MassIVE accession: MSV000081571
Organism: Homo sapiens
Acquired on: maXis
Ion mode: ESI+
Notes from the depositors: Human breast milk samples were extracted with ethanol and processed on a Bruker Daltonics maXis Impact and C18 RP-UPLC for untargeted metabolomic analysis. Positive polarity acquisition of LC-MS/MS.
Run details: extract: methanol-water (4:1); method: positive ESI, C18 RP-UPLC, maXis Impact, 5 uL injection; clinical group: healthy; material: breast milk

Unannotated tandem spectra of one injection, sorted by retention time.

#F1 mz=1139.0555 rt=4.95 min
226.119  1000
341.181  483
436.259  407
323.174  349
211.145  326
342.186  254
183.146  248
198.125  235
327.169  211
1059.626  206
598.292  198
437.259  166
512.287  156
624.369  135
168.064  119
324.229  118
533.309  118
416.218  118
260.107  114
204.087  111
240.134  109
227.122  106
807.419  106
697.369  104
1129.666  102
511.293  101
116.070  98
308.205  93

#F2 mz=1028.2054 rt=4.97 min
226.118  1000
211.143  478
183.151  444
198.124  355
323.175  314
624.367  281
507.213  266
511.287  250
354.177  231
687.388  225
129.102  221
648.441  201
233.126  181
309.164  179
327.164  175
342.191  166
862.481  164
408.254  164
199.143  158
138.054  154
204.089  153
946.529  151
470.244  150
698.374  145
355.176  141
437.254  137
662.417  136
565.310  135

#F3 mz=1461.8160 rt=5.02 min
436.252  1000
226.118  917
211.146  411
624.370  379
1059.609  287
327.166  247
511.285  242
388.162  199
598.305  197
183.149  180
198.126  175
470.243  174
640.375  163
437.253  148
697.363  145
834.511  145
1190.660  144
86.095  140
227.126  140
487.271  136
1060.605  135
309.165  131
533.316  127
356.194  127
1015.835  123
1217.414  119
599.298  110
1190.933  110

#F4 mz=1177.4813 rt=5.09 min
226.118  1000
211.144  486
341.182  460
436.256  334
183.148  269
323.172  222
511.287  191
624.378  187
198.122  181
268.164  172
227.122  158
1059.624  146
339.202  143
342.186  138
640.384  135
410.238  127
598.298  122
906.488  120
233.129  118
367.229  117
169.130  116
356.197  112
905.483  110
245.129  109
533.307  106
185.090  106
1143.645  105
946.537  102

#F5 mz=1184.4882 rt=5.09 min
226.119  1000
183.150  410
323.170  335
436.248  215
211.145  202
598.296  202
227.126  192
1059.605  186
1172.112  180
342.180  171
354.178  168
341.176  166
452.289  155
1172.614  155
226.153  147
634.319  140
309.154  133
697.364  128
110.072  126
640.870  126
1143.634  125
280.162  122
129.102  119
101.072  114
507.223  110
181.095  108
159.116  107
298.175  105

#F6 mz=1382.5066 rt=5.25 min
1363.723  1000
410.236  561
578.295  550
183.149  546
1364.721  538
226.118  497
367.235  493
1167.606  492
465.215  466
682.368  383
480.315  371
453.244  368
736.367  335
1284.683  323
549.336  305
1365.722  296
268.163  294
961.474  294
344.197  289
1285.709  286
584.306  280
584.804  278
460.220  271
269.166  270
566.336  257
1168.614  248
682.872  244
211.142  243

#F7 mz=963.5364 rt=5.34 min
226.119  1000
183.151  464
211.140  375
226.156  283
198.121  278
354.175  260
227.126  258
115.084  252
110.071  235
268.160  234
243.142  199
470.248  188
245.127  179
243.111  173
410.233  172
474.252  168
578.308  160
512.299  158
197.125  157
426.245  157
487.265  157
460.222  150
101.074  146
889.550  145
453.241  144
136.078  142
181.098  137
372.158  137

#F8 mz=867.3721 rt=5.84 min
453.168  1000
454.172  281
455.169  113
437.202  51
226.122  40
456.170  38
226.157  28
183.147  26
235.054  21
651.165  21
745.354  21
375.233  20

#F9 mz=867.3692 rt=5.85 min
453.168  1000
454.168  267
455.166  117
712.399  27
567.106  27
456.169  26
625.040  25
437.196  24
509.966  24
745.405  24
398.159  24
558.022  23
119.097  22
106.963  22
351.175  22
821.049  22
309.161  22
522.313  22
438.189  22
700.351  22
691.823  21
441.088  21
605.547  21
631.882  21
589.040  20
679.561  20
807.130  20

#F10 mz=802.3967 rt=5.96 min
556.303  1000
337.273  742
220.037  272
152.072  211
338.275  200
557.305  188
538.286  170
604.314  139
140.069  126
586.324  118
153.073  103
122.061  78
662.491  65
339.294  62
311.166  56
432.316  54
535.383  53
597.376  52
648.834  52
207.168  51
494.898  51
557.444  50
583.472  50
569.308  50
556.396  49
442.457  49
404.043  48
97.025  48

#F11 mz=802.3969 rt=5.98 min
337.272  1000
556.299  529
538.296  211
586.320  210
557.305  204
338.275  168
170.084  118
558.298  100
276.069  93
152.070  90
604.312  87
140.075  83
250.043  79
188.094  77
220.032  76
539.294  75
766.404  72
339.283  70
294.077  68
618.246  64
247.094  62
436.263  61
671.564  57
466.127  57
557.431  56
122.085  54
579.893  51
593.942  51

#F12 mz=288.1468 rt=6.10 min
265.135  1000
247.122  533
229.112  172
211.099  133
251.117  101
266.135  89
247.084  84
283.150  75
124.995  65
130.077  63
160.073  61
200.034  50
230.946  48
247.184  47
244.069  47
219.018  46
64.056  45
247.219  45
266.164  43
212.960  42
237.112  42

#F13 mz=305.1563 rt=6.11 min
265.131  1000
247.122  537
229.112  183
211.099  123
283.148  120
248.125  93
305.158  80
189.005  67
161.008  67
266.132  62
131.974  62
122.976  60
152.020  56
113.009  56
265.082  55
209.048  54
263.093  54
267.125  53
201.075  52
245.088  52
278.185  51
174.999  47
288.140  46
262.097  45
155.024  43
168.010  42
98.986  41
116.958  41

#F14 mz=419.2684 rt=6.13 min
265.132  1000
247.123  597
229.110  168
283.140  164
211.097  100
266.138  93
248.128  54
267.125  42
371.242  40
265.078  38
245.074  35
275.151  33
347.109  32
320.049  30
325.200  29
244.904  29
364.083  29
244.073  28
352.008  28
331.172  28
210.973  27
145.013  27
337.084  27
98.976  26
339.001  26
232.148  26
323.177  26
380.992  26

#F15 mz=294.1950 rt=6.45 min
275.152  1000
149.011  628
167.023  591
131.002  394
239.131  303
257.143  279
276.160  243
223.049  194
119.001  130
134.994  115
91.053  107
275.324  71
112.990  71
156.006  69
257.214  67
185.027  64
250.192  64
98.975  64
124.116  57
109.097  57
109.070  54
224.062  54
95.084  53
138.938  51
168.028  51
137.059  50
258.144  50
240.145  48

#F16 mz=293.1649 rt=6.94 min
275.152  1000
293.163  454
257.141  284
239.130  145
276.157  114
258.142  68
221.107  21

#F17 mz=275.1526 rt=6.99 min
275.153  1000
257.144  310
239.130  137
258.145  62
240.137  24
239.283  21
147.030  21
147.048  18
190.076  17
108.994  16
140.065  16
266.959  16
172.067  14
216.055  14
149.027  14
190.961  13
221.140  13
220.881  13
190.099  13
139.079  13
267.252  13
128.994  12
146.994  12
256.982  12
143.036  12
84.957  11
125.135  11
209.074  11

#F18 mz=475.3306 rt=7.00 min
275.152  1000
293.162  380
257.143  141
239.132  134
276.156  125
294.165  80
311.175  71
258.147  36
275.862  28
316.187  22

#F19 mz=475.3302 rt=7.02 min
275.153  1000
293.163  451
257.140  196
239.131  161
276.157  123
294.169  123
311.172  100
457.322  50
240.140  45
221.983  35
287.027  31
277.151  30
473.090  30
475.327  29
279.143  29
319.224  28
152.022  28
244.207  28
297.121  26
167.024  25
363.198  25
391.108  25
397.131  25
207.049  24
291.132  24
465.157  24
294.001  23
264.271  23

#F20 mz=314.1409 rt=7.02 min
275.153  1000
293.163  502
149.059  361
257.141  260
105.033  189
276.158  144
239.133  137
311.172  87
255.108  84
270.085  83
219.065  77
94.041  73
174.990  72
277.156  70
294.173  61
156.014  60
113.031  55
227.039  52
116.969  49
149.091  49
122.106  49
164.987  47
279.238  46
269.088  46
271.105  45
109.072  43
240.138  42
308.145  42

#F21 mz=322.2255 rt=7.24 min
303.184  1000
285.174  315
149.012  255
167.022  240
267.164  192
223.047  188
130.999  154
304.187  89
305.194  54
271.148  51
297.122  49
125.097  41
162.998  41
301.180  41
163.037  39
185.029  37
151.017  37
161.982  36
237.102  35
285.241  35
174.993  34
171.019  33
212.204  33
279.120  32
276.823  32
109.095  31
283.161  30
133.102  29

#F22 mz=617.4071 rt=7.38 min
315.163  1000
333.171  336
477.989  218
316.163  212
335.187  181
540.002  152
393.975  137
558.016  134
337.103  132
415.972  117
245.937  98
261.075  91
294.103  91
425.162  89
488.890  89
351.958  89
437.008  86
350.044  79
309.928  77
404.194  76
330.913  75
355.214  75
282.796  74
133.973  73
290.950  72
285.248  71
319.227  71
421.103  69

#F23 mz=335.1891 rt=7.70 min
317.177  1000
335.189  938
165.008  155
318.184  154
140.984  152
131.002  134
174.990  128
189.005  127
331.142  124
142.999  116
149.057  105
170.996  104
157.021  97
191.033  88
333.149  83
227.036  77
186.990  75
124.968  73
169.018  68
215.021  67
279.129  66
225.041  65
151.021  65
179.023  64
277.090  64
180.993  62
177.018  61
146.990  60

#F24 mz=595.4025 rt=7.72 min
335.189  1000
317.180  716
336.190  199
318.184  136
353.196  58
337.191  40
319.173  25
301.198  21
339.286  20

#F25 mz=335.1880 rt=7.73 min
317.178  1000
335.191  1000
174.989  339
142.980  211
189.004  178
140.986  137
333.155  135
245.113  130
149.010  124
191.039  104
146.992  102
176.986  102
170.996  99
283.115  94
225.041  91
155.013  86
156.982  84
141.987  84
177.027  82
318.181  81
189.042  76
159.036  74
251.103  71
167.000  71
171.978  71
215.057  69
167.969  68
186.996  68

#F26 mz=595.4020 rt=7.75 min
335.188  1000
317.178  518
336.194  218
318.180  87
353.194  50
337.203  27

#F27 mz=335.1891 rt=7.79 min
335.188  1000
317.178  860
189.006  234
318.184  213
149.012  207
167.001  171
174.988  160
146.994  149
105.036  123
199.024  120
153.994  120
188.982  120
201.002  119
170.996  113
157.015  107
193.027  107
128.984  104
140.982  101
167.037  95
183.011  93
132.995  92
159.012  91
142.999  90
155.001  90
333.163  89
173.048  85
155.989  81
163.023  76

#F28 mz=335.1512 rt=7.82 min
317.181  1000
151.005  242
165.009  217
143.001  215
318.180  208
185.014  201
215.032  188
149.010  184
158.996  180
174.990  178
187.007  159
170.991  154
195.029  149
333.152  148
227.018  140
197.048  138
138.982  135
168.991  135
217.054  126
181.049  122
135.000  122
163.003  120
189.000  112
303.197  112
166.995  109
106.040  108
110.987  105
277.112  102

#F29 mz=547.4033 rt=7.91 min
329.199  1000
311.190  942
293.179  231
330.205  191
312.192  188
294.178  62
331.202  24
295.181  23

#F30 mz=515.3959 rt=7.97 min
331.215  1000
223.048  683
350.256  666
387.243  531
231.142  525
405.255  391
167.023  368
295.190  318
350.760  292
313.200  256
332.221  160
112.031  154
349.225  148
131.002  146
109.101  139
388.251  107
224.051  104
240.151  92
313.271  87
149.015  86
406.261  86
296.204  71
351.259  71
120.023  66
239.236  63
232.141  51
342.305  49
335.210  48

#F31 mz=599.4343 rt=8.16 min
337.205  1000
319.194  302
338.208  216
355.215  198
339.221  43
356.223  38
320.194  29
321.227  24

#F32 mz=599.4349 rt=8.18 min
337.205  1000
319.196  273
355.215  253
338.208  196
320.198  44
339.207  42
356.221  38
339.238  33

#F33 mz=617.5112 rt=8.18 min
617.508  1000
335.166  646
337.167  591
540.009  268
334.171  199
336.172  182
225.042  141
185.010  115
353.178  103
174.991  99
333.149  95
352.179  91
477.994  86
167.035  85
239.057  84
339.157  78
475.995  75
357.234  71
558.019  70
338.170  65
339.291  61
171.032  60
205.052  60
189.008  59
182.995  56
227.036  51
243.061  50
295.118  49

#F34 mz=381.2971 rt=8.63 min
185.012  1000
189.005  797
199.024  598
191.002  556
174.988  514
170.994  444
203.022  400
176.984  397
143.001  272
172.989  265
157.014  262
171.032  254
201.022  250
140.992  234
195.066  213
153.020  210
167.034  208
181.051  204
130.998  193
145.017  188
381.297  182
161.011  180
151.006  179
155.014  179
169.021  168
159.008  162
205.020  161
132.993  154

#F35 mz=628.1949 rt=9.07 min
355.070  1000
299.065  628
223.064  521
285.010  366
225.043  349
359.026  319
356.068  285
301.058  182
357.068  174
300.062  173
167.057  164
267.001  134
371.110  130
303.022  127
227.021  115
281.052  115
243.061  99
429.084  94
342.019  88
341.021  83
286.008  74
373.088  68
430.089  66
268.982  66
224.064  65
360.032  60
226.052  54
297.083  54

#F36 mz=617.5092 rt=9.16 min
540.010  1000
617.515  753
558.018  308
339.284  253
351.959  205
393.972  203
420.050  198
235.874  188
415.974  186
149.100  176
289.943  173
331.964  173
477.985  165
207.951  156
375.855  156
203.973  145
395.961  140
267.941  137
290.919  135
228.017  126
219.904  115
141.994  114
177.109  114
306.252  112
109.107  108
411.970  108
475.988  108
182.072  104

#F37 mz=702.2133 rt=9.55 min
355.069  1000
299.062  709
223.063  661
359.028  477
184.074  468
356.073  369
285.009  360
371.101  278
300.061  249
429.087  244
225.045  242
357.064  176
361.027  161
360.029  158
281.050  139
297.080  133
303.019  131
341.017  122
167.057  108
286.014  107
431.089  103
207.031  99
224.064  98
373.080  95
301.060  92
445.120  85
267.000  84
149.045  73

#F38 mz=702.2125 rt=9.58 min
355.072  1000
299.061  694
184.072  684
223.063  445
359.030  412
429.086  383
356.070  344
285.011  335
371.100  246
357.067  201
167.056  193
373.080  158
225.042  152
281.050  149
300.062  149
224.065  126
341.023  112
360.030  112
303.023  108
297.081  107
445.121  106
301.062  104
226.046  99
287.000  97
266.998  79
372.100  76
239.094  69
699.455  68

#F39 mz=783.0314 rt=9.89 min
184.074  1000
203.129  238
417.241  165
157.121  161
233.173  154
475.292  148
261.170  134
765.494  128
87.048  115
341.198  97
99.083  94
591.376  89
418.253  83
647.392  76
264.185  74
263.230  73
690.451  73
766.490  73
215.161  71
645.481  70
371.773  67
626.205  66
707.440  66
708.468  60
204.134  58
529.371  58
747.468  57
319.212  57

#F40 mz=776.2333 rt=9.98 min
355.070  1000
299.063  731
359.029  600
223.063  407
356.072  310
285.012  279
371.105  255
167.055  195
429.090  195
357.066  176
300.065  172
281.051  147
225.044  140
372.105  126
301.058  119
341.014  108
360.028  102
373.092  92
297.084  78
303.021  73
430.093  73
239.094  72
446.125  64
286.011  58
361.025  56
342.020  47
431.088  43
445.115  41

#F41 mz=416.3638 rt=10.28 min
151.076  1000
150.069  325
416.366  319
191.105  286
152.081  219
177.092  122
123.079  105
173.094  66
111.047  64
164.078  59
135.076  59
205.126  58
107.050  57
192.109  57
122.078  48
165.089  48
247.075  40
189.054  40
251.053  39
116.970  39
129.070  38
243.206  36
191.142  35
97.102  32
373.308  32
93.073  31
